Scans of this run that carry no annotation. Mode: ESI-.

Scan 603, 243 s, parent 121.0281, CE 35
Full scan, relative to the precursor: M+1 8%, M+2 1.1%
# STRONG, >10%
93.033; 121.028
# WEAK, <10%
67.929; 76.885; 94.992

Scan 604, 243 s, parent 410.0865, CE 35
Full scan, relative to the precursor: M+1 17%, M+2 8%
# STRONG, >10%
166.017
# WEAK, <10%
79.956

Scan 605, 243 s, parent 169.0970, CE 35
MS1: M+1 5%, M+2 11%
# STRONG, >10%
169.097
# WEAK, <10%
71.012; 81.951; 84.084; 108.975; 112.923; 123.055; 125.096; 125.107; 130.856

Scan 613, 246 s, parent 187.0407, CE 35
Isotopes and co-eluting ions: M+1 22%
# STRONG, >10%
115.019; 187.041
# WEAK, <10%
71.012; 114.023; 116.023; 149.986

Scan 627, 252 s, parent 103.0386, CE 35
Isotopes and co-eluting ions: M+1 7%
# STRONG, >10%
59.012; 73.028; 103.039
# WEAK, <10%
57.033; 60.008

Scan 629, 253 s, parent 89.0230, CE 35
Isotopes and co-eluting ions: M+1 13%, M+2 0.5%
# STRONG, >10%
89.023
# WEAK, <10%
71.009; 71.012; 72.991; 78.998; 87.007

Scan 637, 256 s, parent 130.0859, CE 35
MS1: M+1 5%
# STRONG, >10%
88.039; 130.086
# WEAK, <10%
58.028; 87.044

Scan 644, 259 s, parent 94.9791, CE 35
# STRONG, >10%
76.969; 94.979

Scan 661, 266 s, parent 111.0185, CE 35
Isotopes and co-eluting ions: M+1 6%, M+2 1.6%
# STRONG, >10%
68.994
# WEAK, <10%
68.084; 69.033; 69.592; 71.665; 76.168

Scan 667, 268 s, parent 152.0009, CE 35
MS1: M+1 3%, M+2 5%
# STRONG, >10%
79.956; 106.979; 152.001
# WEAK, <10%
80.964; 88.039

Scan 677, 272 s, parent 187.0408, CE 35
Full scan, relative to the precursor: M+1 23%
# STRONG, >10%
115.019; 187.041
# WEAK, <10%
71.012; 114.023; 116.023

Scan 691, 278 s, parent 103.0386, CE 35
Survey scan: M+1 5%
# STRONG, >10%
59.012; 59.024; 73.028; 103.039
# WEAK, <10%
57.033; 60.008

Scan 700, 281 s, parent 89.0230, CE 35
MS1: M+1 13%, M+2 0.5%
# STRONG, >10%
89.023
# WEAK, <10%
57.908; 71.012; 87.007

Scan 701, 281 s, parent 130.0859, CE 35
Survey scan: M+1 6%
# STRONG, >10%
130.086
# WEAK, <10%
130.044; 130.122

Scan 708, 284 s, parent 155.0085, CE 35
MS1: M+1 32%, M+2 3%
# STRONG, >10%
111.019; 112.022

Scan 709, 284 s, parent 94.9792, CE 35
# STRONG, >10%
76.969; 94.979

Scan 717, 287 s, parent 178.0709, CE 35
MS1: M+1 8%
# STRONG, >10%
60.992
# WEAK, <10%
116.070

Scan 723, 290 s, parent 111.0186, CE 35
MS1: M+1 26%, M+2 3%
# STRONG, >10%
83.013; 111.019
# WEAK, <10%
67.029; 68.012

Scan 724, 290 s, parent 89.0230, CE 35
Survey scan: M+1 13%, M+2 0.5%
# STRONG, >10%
59.012; 72.992; 73.019; 74.022; 74.989; 75.961; 89.023
# WEAK, <10%
58.004; 69.923; 71.013

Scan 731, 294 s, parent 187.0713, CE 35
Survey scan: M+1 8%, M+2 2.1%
# STRONG, >10%
58.028; 101.071; 115.019; 125.071; 127.050; 128.034; 145.061; 169.060; 187.071
# WEAK, <10%
143.081

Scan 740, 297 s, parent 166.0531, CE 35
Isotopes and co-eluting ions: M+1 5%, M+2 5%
# STRONG, >10%
79.956; 166.053
# WEAK, <10%
68.994; 80.964

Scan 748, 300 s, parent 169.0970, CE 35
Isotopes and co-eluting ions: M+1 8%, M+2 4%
# STRONG, >10%
169.097
# WEAK, <10%
71.013; 130.086; 142.122

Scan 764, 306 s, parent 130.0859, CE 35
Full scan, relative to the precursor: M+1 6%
# STRONG, >10%
130.086
# WEAK, <10%
130.041; 130.052; 130.065; 130.125

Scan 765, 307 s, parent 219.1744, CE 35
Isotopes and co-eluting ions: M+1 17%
# STRONG, >10%
219.175
# WEAK, <10%
101.070; 131.045

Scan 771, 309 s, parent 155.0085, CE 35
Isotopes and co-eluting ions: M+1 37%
# STRONG, >10%
111.019; 112.022
# WEAK, <10%
109.039

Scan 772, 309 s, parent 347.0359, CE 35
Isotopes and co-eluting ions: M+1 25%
# STRONG, >10%
62.963; 111.019; 124.990; 155.009; 166.053; 199.037; 200.040
# WEAK, <10%
52.014; 59.905; 115.883

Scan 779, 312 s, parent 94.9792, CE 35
# STRONG, >10%
76.969; 94.979

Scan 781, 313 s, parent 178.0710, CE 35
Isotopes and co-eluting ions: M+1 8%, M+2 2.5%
# STRONG, >10%
60.992
# WEAK, <10%
116.070

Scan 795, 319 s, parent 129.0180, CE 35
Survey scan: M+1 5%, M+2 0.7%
# STRONG, >10%
57.033; 58.992; 67.018; 68.994; 85.028
# WEAK, <10%
55.018; 71.013; 83.013; 129.017

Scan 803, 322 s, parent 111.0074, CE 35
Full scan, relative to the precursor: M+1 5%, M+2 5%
# STRONG, >10%
68.994; 69.033
# WEAK, <10%
65.631; 81.725; 91.731

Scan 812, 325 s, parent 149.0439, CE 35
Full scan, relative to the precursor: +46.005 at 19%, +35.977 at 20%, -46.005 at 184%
# STRONG, >10%
67.280; 67.616; 79.956; 98.193; 103.371; 106.980; 108.019

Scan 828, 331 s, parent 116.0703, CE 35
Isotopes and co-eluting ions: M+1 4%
# STRONG, >10%
116.070
# WEAK, <10%
59.012; 60.992; 71.012; 72.992; 73.028

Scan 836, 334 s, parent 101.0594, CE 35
# STRONG, >10%
57.033; 59.012; 59.024; 60.008
# WEAK, <10%
59.049; 73.028

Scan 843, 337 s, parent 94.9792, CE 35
# STRONG, >10%
76.969; 94.979

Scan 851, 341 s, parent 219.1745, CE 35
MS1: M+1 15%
# STRONG, >10%
219.175
# WEAK, <10%
219.099; 219.131; 219.259

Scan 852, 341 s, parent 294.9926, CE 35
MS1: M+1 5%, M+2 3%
# STRONG, >10%
83.012; 111.007; 120.976; 129.018; 138.986; 144.995; 155.014; 188.985; 232.992
# WEAK, <10%
170.991

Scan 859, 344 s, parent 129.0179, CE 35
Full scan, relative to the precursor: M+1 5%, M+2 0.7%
# STRONG, >10%
57.033; 58.992; 67.018; 68.994; 85.028; 129.018
# WEAK, <10%
83.012; 99.007

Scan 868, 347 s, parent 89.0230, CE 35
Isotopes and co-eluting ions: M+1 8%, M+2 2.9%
# STRONG, >10%
59.012; 74.989
# WEAK, <10%
69.019; 71.012; 72.992

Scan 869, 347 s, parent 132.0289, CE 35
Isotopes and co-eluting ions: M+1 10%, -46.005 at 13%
# STRONG, >10%
70.028; 72.008; 74.023; 90.970; 102.018; 132.029

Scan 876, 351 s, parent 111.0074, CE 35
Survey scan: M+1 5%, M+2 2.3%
# STRONG, >10%
51.927; 66.034; 68.994; 71.036; 86.023

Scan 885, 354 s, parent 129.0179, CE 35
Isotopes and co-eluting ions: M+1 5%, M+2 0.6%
# STRONG, >10%
88.039
# WEAK, <10%
70.028; 87.044; 102.018

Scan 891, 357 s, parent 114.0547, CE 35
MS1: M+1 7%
# STRONG, >10%
114.055
# WEAK, <10%
66.034; 71.012; 86.023; 112.039

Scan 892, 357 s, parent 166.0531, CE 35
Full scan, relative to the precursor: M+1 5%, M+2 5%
# STRONG, >10%
79.956; 166.053
# WEAK, <10%
68.994; 80.964

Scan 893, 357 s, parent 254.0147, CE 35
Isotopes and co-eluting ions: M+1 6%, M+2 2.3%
# STRONG, >10%
61.987

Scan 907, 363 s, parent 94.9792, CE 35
# STRONG, >10%
76.969; 94.979

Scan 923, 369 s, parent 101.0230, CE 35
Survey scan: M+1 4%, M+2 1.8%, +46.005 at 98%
# STRONG, >10%
56.994; 60.992
# WEAK, <10%
57.033; 71.012; 83.012; 99.041; 101.023

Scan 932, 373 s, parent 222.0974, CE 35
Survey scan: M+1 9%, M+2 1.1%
# STRONG, >10%
60.992; 71.012; 73.028; 101.023; 130.049
# WEAK, <10%
57.033; 59.012; 59.984; 83.012; 87.007

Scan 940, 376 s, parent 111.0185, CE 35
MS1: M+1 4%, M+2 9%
# STRONG, >10%
83.012; 111.019
# WEAK, <10%
55.017; 67.018; 71.012; 104.104

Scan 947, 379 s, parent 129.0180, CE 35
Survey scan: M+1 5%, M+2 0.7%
# STRONG, >10%
57.033; 58.992; 67.017; 68.994; 85.028; 129.018
# WEAK, <10%
55.018; 59.067; 71.012; 83.013

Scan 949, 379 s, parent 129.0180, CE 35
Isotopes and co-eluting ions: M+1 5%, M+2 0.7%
# STRONG, >10%
70.028; 72.992; 88.039; 114.018
# WEAK, <10%
59.013; 85.028; 86.023; 87.044; 112.038

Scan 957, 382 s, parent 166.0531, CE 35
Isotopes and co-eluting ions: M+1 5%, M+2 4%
# STRONG, >10%
79.956; 124.014; 166.053
# WEAK, <10%
68.994; 80.964; 96.019

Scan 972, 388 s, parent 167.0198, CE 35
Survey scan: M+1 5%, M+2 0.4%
# STRONG, >10%
124.014; 167.020
# WEAK, <10%
68.994; 69.008; 79.956; 96.019; 97.003; 142.024

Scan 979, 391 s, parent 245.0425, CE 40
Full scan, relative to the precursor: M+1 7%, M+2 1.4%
# STRONG, >10%
78.958; 152.995; 171.005; 245.042
# WEAK, <10%
96.968

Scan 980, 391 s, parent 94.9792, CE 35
# STRONG, >10%
76.969; 94.979

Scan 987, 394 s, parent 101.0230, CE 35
# STRONG, >10%
56.994; 60.992
# WEAK, <10%
99.041

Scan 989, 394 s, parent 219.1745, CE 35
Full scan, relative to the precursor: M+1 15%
# STRONG, >10%
219.175
# WEAK, <10%
60.992; 78.917

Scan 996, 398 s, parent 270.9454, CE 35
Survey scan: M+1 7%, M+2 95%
# STRONG, >10%
78.917

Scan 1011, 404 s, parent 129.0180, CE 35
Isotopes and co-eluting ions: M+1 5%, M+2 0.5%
# STRONG, >10%
57.033; 58.992; 67.018; 68.994; 74.023; 85.028; 129.018
# WEAK, <10%
71.012; 83.012

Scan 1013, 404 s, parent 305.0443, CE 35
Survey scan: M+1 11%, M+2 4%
# STRONG, >10%
92.927; 94.924; 118.050; 128.034; 143.045
# WEAK, <10%
74.023; 86.023; 96.000; 166.052; 258.895

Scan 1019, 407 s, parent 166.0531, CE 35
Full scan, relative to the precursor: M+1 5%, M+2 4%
# STRONG, >10%
79.956; 124.014; 166.053
# WEAK, <10%
68.994; 80.964; 96.019

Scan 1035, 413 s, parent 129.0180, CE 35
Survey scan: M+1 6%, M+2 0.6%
# STRONG, >10%
72.992; 74.023; 85.028; 87.044; 87.055; 112.039

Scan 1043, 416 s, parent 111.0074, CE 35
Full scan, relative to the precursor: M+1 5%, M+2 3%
# STRONG, >10%
68.994; 72.992; 85.028; 93.016
# WEAK, <10%
72.022; 101.083

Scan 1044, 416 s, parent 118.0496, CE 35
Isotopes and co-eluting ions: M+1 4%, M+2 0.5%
# STRONG, >10%
72.008; 74.023; 118.050

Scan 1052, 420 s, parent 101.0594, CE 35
# STRONG, >10%
57.033; 59.012; 59.024; 60.008
# WEAK, <10%
59.049; 61.044; 73.028; 86.062

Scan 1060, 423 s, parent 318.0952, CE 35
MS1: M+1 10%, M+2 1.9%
# STRONG, >10%
60.992; 78.958; 124.999; 152.995; 171.005; 182.058; 197.021
# WEAK, <10%
96.968; 181.026; 226.048

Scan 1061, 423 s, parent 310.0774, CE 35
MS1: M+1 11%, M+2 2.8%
# STRONG, >10%
71.012; 72.008; 99.007; 111.007; 112.987; 118.050; 142.997
# WEAK, <10%
74.023; 83.012; 173.008

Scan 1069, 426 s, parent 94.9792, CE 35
# STRONG, >10%
76.969; 94.979

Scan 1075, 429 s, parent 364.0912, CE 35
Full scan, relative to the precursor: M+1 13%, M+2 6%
# STRONG, >10%
124.006
# WEAK, <10%
79.956

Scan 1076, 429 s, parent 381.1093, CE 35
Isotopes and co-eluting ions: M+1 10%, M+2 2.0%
# STRONG, >10%
124.006
# WEAK, <10%
79.956; 317.100

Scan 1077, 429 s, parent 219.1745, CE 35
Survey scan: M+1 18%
# STRONG, >10%
219.175
# WEAK, <10%
219.089; 219.131; 219.272

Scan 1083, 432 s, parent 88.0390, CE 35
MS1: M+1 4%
# STRONG, >10%
88.039
# WEAK, <10%
88.016; 88.059

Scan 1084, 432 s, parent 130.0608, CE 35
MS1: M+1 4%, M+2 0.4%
# STRONG, >10%
88.039
# WEAK, <10%
128.034

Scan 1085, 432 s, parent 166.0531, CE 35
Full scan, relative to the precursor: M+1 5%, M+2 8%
# STRONG, >10%
68.994; 79.956; 166.053
# WEAK, <10%
75.007; 80.964; 88.039; 122.031; 126.002

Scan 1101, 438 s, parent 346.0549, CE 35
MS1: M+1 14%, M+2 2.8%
# STRONG, >10%
78.958; 96.968; 134.046
# WEAK, <10%
150.979; 346.055

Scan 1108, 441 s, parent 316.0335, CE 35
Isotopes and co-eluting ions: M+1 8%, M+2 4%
# STRONG, >10%
124.006
# WEAK, <10%
79.956

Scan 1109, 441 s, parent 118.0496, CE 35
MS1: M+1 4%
# STRONG, >10%
72.008; 74.023; 118.050

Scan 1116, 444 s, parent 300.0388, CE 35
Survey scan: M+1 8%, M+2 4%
# STRONG, >10%
115.002; 124.006; 175.024
# WEAK, <10%
71.012; 79.956

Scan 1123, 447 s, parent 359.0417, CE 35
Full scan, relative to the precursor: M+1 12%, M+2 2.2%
# STRONG, >10%
83.012; 95.012; 139.002; 175.024; 201.020
# WEAK, <10%
111.007; 113.023; 115.002; 139.019; 157.013

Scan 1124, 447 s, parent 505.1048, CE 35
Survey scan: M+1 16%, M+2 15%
# STRONG, >10%
124.006

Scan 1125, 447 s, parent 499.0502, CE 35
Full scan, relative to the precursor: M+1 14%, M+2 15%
# STRONG, >10%
124.006

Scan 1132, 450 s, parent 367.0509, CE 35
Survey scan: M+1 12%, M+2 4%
# STRONG, >10%
71.012; 87.007; 101.023; 115.002; 129.018; 175.024
# WEAK, <10%
57.033; 59.012; 85.028; 147.029

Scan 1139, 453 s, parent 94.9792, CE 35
# STRONG, >10%
76.969; 94.979

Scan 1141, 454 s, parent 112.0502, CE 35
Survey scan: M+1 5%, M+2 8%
# STRONG, >10%
112.050
# WEAK, <10%
68.994; 72.992; 79.956; 84.016; 85.028; 95.024; 96.008; 96.019; 97.027

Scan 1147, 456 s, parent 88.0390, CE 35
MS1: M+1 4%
# STRONG, >10%
88.039
# WEAK, <10%
59.081

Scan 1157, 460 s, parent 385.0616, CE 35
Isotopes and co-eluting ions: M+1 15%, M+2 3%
# STRONG, >10%
57.033; 85.028; 87.007; 101.023; 111.007; 115.002; 129.018; 147.029; 175.024; 191.019

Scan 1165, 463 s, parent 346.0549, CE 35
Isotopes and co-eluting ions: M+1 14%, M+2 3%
# STRONG, >10%
78.958; 96.968; 134.046
# WEAK, <10%
150.979; 346.055

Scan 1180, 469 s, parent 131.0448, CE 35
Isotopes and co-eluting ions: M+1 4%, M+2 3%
# STRONG, >10%
90.970; 100.022; 107.035; 115.041; 116.023

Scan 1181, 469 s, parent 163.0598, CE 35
# STRONG, >10%
57.033; 58.037; 59.012; 59.040; 100.047; 101.023; 101.050; 103.030; 124.006
# WEAK, <10%
61.019

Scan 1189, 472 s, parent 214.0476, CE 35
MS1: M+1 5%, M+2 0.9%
# STRONG, >10%
78.958; 140.010; 152.995; 214.048

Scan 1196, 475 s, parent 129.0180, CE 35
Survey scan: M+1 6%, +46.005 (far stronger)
# STRONG, >10%
57.033; 58.992; 67.018; 68.994; 85.028; 88.039
# WEAK, <10%
71.012; 83.013; 111.007; 129.017

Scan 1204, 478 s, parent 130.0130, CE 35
# STRONG, >10%
58.028; 88.039; 114.018
# WEAK, <10%
70.028; 113.034

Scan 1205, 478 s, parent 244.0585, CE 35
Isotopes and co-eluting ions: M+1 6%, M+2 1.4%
# STRONG, >10%
60.992; 78.958; 95.960; 96.968; 122.984; 152.011
# WEAK, <10%
138.979

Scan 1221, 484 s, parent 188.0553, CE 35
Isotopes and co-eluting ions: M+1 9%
# STRONG, >10%
59.012; 100.075; 102.055; 128.034; 144.065; 146.045; 170.044; 188.055
# WEAK, <10%
58.028; 126.055

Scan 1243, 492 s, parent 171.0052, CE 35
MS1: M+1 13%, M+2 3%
# STRONG, >10%
78.958; 171.006
# WEAK, <10%
96.968

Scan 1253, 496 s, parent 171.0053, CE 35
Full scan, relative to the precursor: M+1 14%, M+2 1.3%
# STRONG, >10%
58.028; 59.012; 88.039; 114.018; 115.002; 130.050
# WEAK, <10%
71.012; 78.958; 112.039; 156.029

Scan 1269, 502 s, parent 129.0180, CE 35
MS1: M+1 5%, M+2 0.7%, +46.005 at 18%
# STRONG, >10%
71.012; 88.039; 115.002
# WEAK, <10%
87.044; 114.018

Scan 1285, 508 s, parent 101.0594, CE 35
# STRONG, >10%
57.033; 59.013; 59.024; 60.008; 72.008; 74.023
# WEAK, <10%
59.049; 73.028

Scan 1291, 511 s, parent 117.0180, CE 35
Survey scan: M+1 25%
# STRONG, >10%
73.028; 117.018
# WEAK, <10%
74.031; 99.007

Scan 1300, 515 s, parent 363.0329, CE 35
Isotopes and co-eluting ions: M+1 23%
# STRONG, >10%
57.033; 78.958; 87.007; 101.023; 111.007; 129.018; 147.029; 171.005
# WEAK, <10%
85.028; 191.019

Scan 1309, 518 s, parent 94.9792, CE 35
# STRONG, >10%
76.969; 94.979

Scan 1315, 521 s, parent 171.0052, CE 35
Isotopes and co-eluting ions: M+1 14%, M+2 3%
# STRONG, >10%
78.958; 96.968
# WEAK, <10%
96.959; 171.006

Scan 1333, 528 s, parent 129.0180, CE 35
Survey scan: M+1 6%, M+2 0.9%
# STRONG, >10%
87.044; 88.039; 114.018; 115.002
# WEAK, <10%
54.069; 59.923; 71.012; 72.008; 95.024; 113.034

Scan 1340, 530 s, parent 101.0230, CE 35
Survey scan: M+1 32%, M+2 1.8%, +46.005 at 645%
# STRONG, >10%
56.994; 60.992; 101.023
# WEAK, <10%
57.033; 71.012; 73.028; 99.041

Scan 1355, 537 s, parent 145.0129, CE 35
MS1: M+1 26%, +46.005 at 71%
# STRONG, >10%
73.028; 101.023; 102.026; 145.013
# WEAK, <10%
57.033; 71.012; 102.055; 128.034

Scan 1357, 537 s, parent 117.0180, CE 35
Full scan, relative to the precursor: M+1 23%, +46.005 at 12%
# STRONG, >10%
73.028; 74.031; 117.018
# WEAK, <10%
60.992; 99.007

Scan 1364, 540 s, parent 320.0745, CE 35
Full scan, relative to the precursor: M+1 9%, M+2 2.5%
# STRONG, >10%
78.958; 96.968; 140.011; 205.052
# WEAK, <10%
80.962; 138.979; 142.015; 187.041; 204.055; 206.055

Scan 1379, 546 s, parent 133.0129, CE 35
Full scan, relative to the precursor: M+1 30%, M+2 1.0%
# STRONG, >10%
71.012; 115.002; 116.006; 133.013
# WEAK, <10%
72.016; 72.992; 89.023

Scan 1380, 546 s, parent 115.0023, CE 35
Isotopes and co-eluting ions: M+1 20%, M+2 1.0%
# STRONG, >10%
71.012; 115.002
# WEAK, <10%
68.994; 72.016

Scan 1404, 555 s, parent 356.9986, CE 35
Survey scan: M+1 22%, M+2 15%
# STRONG, >10%
78.958; 96.968; 259.022
# WEAK, <10%
138.979; 168.990; 199.000

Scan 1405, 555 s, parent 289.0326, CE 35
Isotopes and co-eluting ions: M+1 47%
# STRONG, >10%
78.958; 87.007; 96.968
# WEAK, <10%
129.018; 138.979; 199.000

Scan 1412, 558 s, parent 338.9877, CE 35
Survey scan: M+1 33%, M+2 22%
# STRONG, >10%
78.958; 96.968; 168.990

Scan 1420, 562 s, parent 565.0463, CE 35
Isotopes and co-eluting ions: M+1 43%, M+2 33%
# STRONG, >10%
78.958; 96.968; 111.019; 158.924; 211.000; 241.011; 272.957; 280.022; 323.028
# WEAK, <10%
384.984

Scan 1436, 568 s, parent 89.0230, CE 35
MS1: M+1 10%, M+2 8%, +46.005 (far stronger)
# STRONG, >10%
59.013; 74.989; 75.961
# WEAK, <10%
55.583

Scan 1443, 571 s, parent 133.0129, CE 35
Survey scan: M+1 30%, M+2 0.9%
# STRONG, >10%
71.012; 115.002; 116.006; 133.013
# WEAK, <10%
72.016; 72.992; 89.023

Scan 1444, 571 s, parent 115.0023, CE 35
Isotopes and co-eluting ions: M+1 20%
# STRONG, >10%
71.012
# WEAK, <10%
59.012; 68.994; 71.049; 72.016; 115.002

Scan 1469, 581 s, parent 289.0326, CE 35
# STRONG, >10%
78.958; 87.007; 96.968; 131.081; 132.029; 173.104
# WEAK, <10%
115.003; 138.979; 156.076; 191.142

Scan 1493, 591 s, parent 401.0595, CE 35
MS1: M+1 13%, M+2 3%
# STRONG, >10%
96.008; 128.034; 146.045; 155.045; 182.045; 226.035; 285.072
# WEAK, <10%
58.028; 96.959; 96.992

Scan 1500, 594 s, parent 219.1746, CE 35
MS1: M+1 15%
# STRONG, >10%
219.175
# WEAK, <10%
219.098; 219.130; 219.265

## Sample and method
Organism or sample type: Mus musculus
Acquired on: Thermo Q Exactive Orbitrap
Material: fetal brain
Genotype: wild type dam
Time: embryonic day 15
Treatment: 13C-glucose infusion of dam for 3 hours
Health: normal pregnancy (euglycemic)
Project: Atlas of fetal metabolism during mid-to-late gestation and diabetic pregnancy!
